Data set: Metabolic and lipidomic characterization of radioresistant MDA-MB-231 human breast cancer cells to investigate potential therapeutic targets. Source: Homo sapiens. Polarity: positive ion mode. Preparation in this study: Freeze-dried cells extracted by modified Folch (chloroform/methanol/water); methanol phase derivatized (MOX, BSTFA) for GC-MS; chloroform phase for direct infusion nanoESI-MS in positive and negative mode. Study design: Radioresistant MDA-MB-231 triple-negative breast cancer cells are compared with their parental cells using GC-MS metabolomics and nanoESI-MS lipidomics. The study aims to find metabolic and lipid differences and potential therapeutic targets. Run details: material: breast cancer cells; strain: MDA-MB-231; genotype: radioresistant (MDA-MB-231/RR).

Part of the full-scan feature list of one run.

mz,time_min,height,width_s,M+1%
626.8,0.77,2.6e4,13,-
639.4,0.77,2.5e4,3,-
1008.6,0.77,2.5e4,3,-
1032.8,0.77,2.4e4,2,-
641.3,0.78,2.2e4,4,62
830.6,0.78,2.0e4,4,-
616.4,0.78,1.9e4,1,-
766.4,0.78,1.9e4,3,-
815.1,0.78,3.3e4,9,-
784.8,0.78,3.1e4,1,-
895.2,0.78,2.8e4,1,-
580.0,0.78,2.4e4,5,-
596.5,0.78,2.2e4,4,57
773.5,0.78,2.1e4,18,-
824.9,0.78,2.5e4,8,-
735.6,0.78,2.2e4,4,-
777.2,0.78,2.1e4,10,-
622.6,0.78,2.1e4,11,-
1037.6,0.78,2.0e4,5,86
945.1,0.78,1.9e4,2,-
576.0,0.78,2.6e4,12,-
562.9,0.78,2.6e4,4,-
718.6,0.78,2.3e4,5,-
778.3,0.78,2.0e4,8,-
485.2,0.78,1.9e4,2,-
628.9,0.78,1.9e4,2,-
895.6,0.78,3.4e4,17,-
1035.0,0.78,2.5e4,6,-
564.3,0.78,2.5e4,5,-
685.0,0.78,2.4e4,13,-
684.1,0.79,2.9e4,3,-
768.4,0.79,2.6e4,6,-
577.1,0.79,2.6e4,10,-
1054.6,0.79,1.8e4,2,76
576.7,0.79,3.2e4,11,-
823.8,0.79,3.1e4,4,-
585.7,0.79,2.6e4,1,-
617.0,0.79,2.6e4,6,-
824.4,0.79,2.2e4,9,-
706.4,0.79,2.0e4,4,-
